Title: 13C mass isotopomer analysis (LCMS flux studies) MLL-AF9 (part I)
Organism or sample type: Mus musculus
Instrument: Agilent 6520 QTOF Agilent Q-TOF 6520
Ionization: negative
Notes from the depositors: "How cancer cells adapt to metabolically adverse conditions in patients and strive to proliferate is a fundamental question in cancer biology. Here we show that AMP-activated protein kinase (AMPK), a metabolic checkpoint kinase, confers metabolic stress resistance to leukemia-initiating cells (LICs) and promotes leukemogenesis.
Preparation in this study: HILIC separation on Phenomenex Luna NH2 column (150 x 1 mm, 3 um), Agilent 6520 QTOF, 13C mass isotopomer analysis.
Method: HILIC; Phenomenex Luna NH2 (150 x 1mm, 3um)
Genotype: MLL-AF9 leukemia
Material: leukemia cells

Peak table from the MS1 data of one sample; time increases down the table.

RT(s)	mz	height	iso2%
327	753.543	1.5e3	-
328	689.555	2.5e3	-
328	515.150	2.4e3	-
328	792.541	1.4e3	-
329	598.479	1.5e3	-
329	713.187	1.3e3	64
329	744.548	1.2e3	-
330	115.073	4.8e3	-
332	548.465	2.0e3	-
332	801.559	1.8e3	-
332	228.160	1.3e3	-
333	799.528	1.7e3	-
333	193.057	1.5e3	-
333	713.497	1.4e3	-
333	758.564	1.3e3	-
333	645.454	1.2e3	-
334	596.478	4.1e3	-
334	327.031	1.9e3	-
335	546.464	4.3e3	-
335	445.129	2.0e3	-
335	826.565	1.8e3	-
335	824.560	1.7e3	-
336	695.175	1.5e3	-
336	702.546	1.2e3	-
338	717.435	3.7e3	-
338	289.061	2.0e3	-
338	390.821	1.3e3	-
339	821.528	1.4e3	-
339	133.053	1.2e3	-
340	804.551	1.4e3	-
342	199.169	1.6e3	-
343	115.066	3.2e3	-
343	466.164	2.2e3	-
344	716.438	4.1e3	-
344	713.494	1.4e3	-
345	718.436	1.5e3	-
345	820.585	1.4e3	-
346	826.557	2.0e3	-
346	685.603	1.2e3	-
347	847.629	1.9e3	-
348	698.563	1.6e3	-
349	227.200	1.8e3	-
349	778.540	1.4e3	-
350	690.519	2.2e3	-
350	803.560	1.4e3	-
350	517.147	1.4e3	-
350	239.064	1.2e3	-
351	558.464	3.3e3	-
351	743.520	3.0e3	-
351	713.500	1.3e3	-
352	743.531	3.2e3	-
352	190.053	2.7e3	-
353	271.154	1.5e3	-
353	718.431	1.4e3	-
353	256.236	1.2e3	-
353	798.495	1.2e3	-
354	345.102	1.8e3	-
354	825.494	1.3e3	-
355	243.178	2.1e3	-
355	116.055	1.3e3	-
356	321.076	2.5e3	-
356	360.119	1.5e3	-
357	744.536	1.5e3	-
357	223.025	1.4e3	-
358	765.553	5.2e3	-
358	826.483	2.5e3	-
358	560.464	1.5e3	-
358	713.496	1.5e3	-
358	422.791	1.3e3	-
359	390.826	1.5e3	-
359	800.528	1.2e3	-
360	803.552	1.4e3	-
361	193.062	1.2e3	-
362	712.491	3.1e3	-
362	211.081	1.7e3	-
363	824.480	3.3e3	-
363	199.168	1.6e3	-
363	848.633	1.5e3	-
363	74.024	1.4e3	-
363	256.233	1.3e3	-
364	717.522	2.9e3	-
364	345.106	2.2e3	-
364	284.266	1.3e3	-
364	911.559	1.2e3	-
367	467.169	1.6e3	-
367	236.179	1.2e3	-
368	388.824	1.7e3	-
371	466.171	3.6e3	-
371	193.055	1.4e3	-
371	271.151	1.3e3	-
371	287.098	1.2e3	-
373	286.100	2.3e3	-
373	852.506	1.6e3	-
374	825.485	1.7e3	-
375	386.823	1.2e3	-
376	690.519	1.2e3	-
377	172.097	2.7e3	-
377	467.171	1.9e3	-
377	911.567	1.6e3	-
378	841.576	4.4e3	-
378	131.054	3.4e3	-
379	177.038	1.2e3	-
380	389.305	2.8e3	-
381	418.323	1.6e3	-
381	445.133	1.3e3	-
382	844.550	3.5e3	-
382	199.168	1.4e3	-
383	154.946	2.2e3	-
383	702.572	1.3e3	-
384	228.159	2.4e3	-
384	872.559	1.2e3	-
385	391.289	2.5e3	-
385	867.591	1.7e3	-
386	121.029	3.7e3	-
386	305.048	3.0e3	-
387	391.287	2.6e3	-
387	193.055	1.2e3	-
388	270.084	1.7e3	-
388	445.126	1.5e3	-
388	265.122	1.4e3	-
388	287.098	1.2e3	-
389	128.034	3.0e3	-
389	223.028	1.8e3	-
389	239.060	1.5e3	-
390	172.957	3.3e3	-
390	845.572	3.1e3	-
390	866.589	2.7e3	-
390	236.174	1.4e3	-
391	466.173	4.3e3	-
391	851.507	1.4e3	-
391	727.991	1.3e3	-
391	853.507	1.2e3	-
391	793.308	1.2e3	-
392	293.165	1.2e3	-
393	525.142	2.3e3	-
394	796.539	2.9e3	-
394	850.498	2.7e3	-
394	177.028	2.2e3	-
394	848.629	1.4e3	-
394	850.584	1.2e3	-
395	269.078	3.3e3	-
395	146.080	1.6e3	-
395	270.081	1.2e3	-
396	852.507	2.1e3	-
397	211.078	2.3e3	-
398	221.091	1.7e3	-
398	701.572	1.2e3	-
399	235.180	4.8e3	-
399	600.233	3.9e3	-
399	479.172	3.4e3	-
399	289.058	2.4e3	-
399	803.545	1.7e3	-
399	386.821	1.2e3	-
400	359.116	4.0e3	-
400	847.614	1.7e3	-
401	193.059	1.4e3	-
402	207.068	5.7e3	-
402	241.118	2.9e3	-
402	117.055	2.2e3	-
402	388.823	1.7e3	-
403	293.159	1.5e3	-
406	407.156	3.8e3	-
406	176.043	1.8e3	-
407	345.109	2.5e3	-
408	826.550	2.0e3	-
409	392.089	2.6e3	-
409	601.232	2.0e3	-
410	256.236	1.5e3	-
411	844.584	2.7e3	-
411	196.027	1.9e3	-
411	271.150	1.7e3	-
411	939.529	1.5e3	-
411	850.598	1.3e3	-
412	214.144	1.8e3	-
413	181.069	2.5e3	-
413	847.625	2.0e3	-
413	172.060	1.7e3	-
413	871.545	1.6e3	-
413	304.055	1.2e3	-
413	272.096	1.2e3	-
414	386.825	1.3e3	-
415	857.554	1.8e3	-
415	848.643	1.8e3	-
415	383.101	1.3e3	-
416	193.054	1.4e3	-
417	761.556	1.3e3	-
418	822.571	1.7e3	-
419	424.790	1.3e3	-
420	395.273	1.6e3	-
420	588.477	1.6e3	-
420	305.051	1.6e3	-
420	293.074	1.3e3	-
422	326.034	1.3e3	-
423	638.209	2.1e3	-
423	395.092	1.4e3	-
424	395.277	1.3e3	-
425	743.549	2.7e3	-
425	657.530	1.2e3	-
426	520.112	3.5e3	-
426	741.553	2.2e3	-
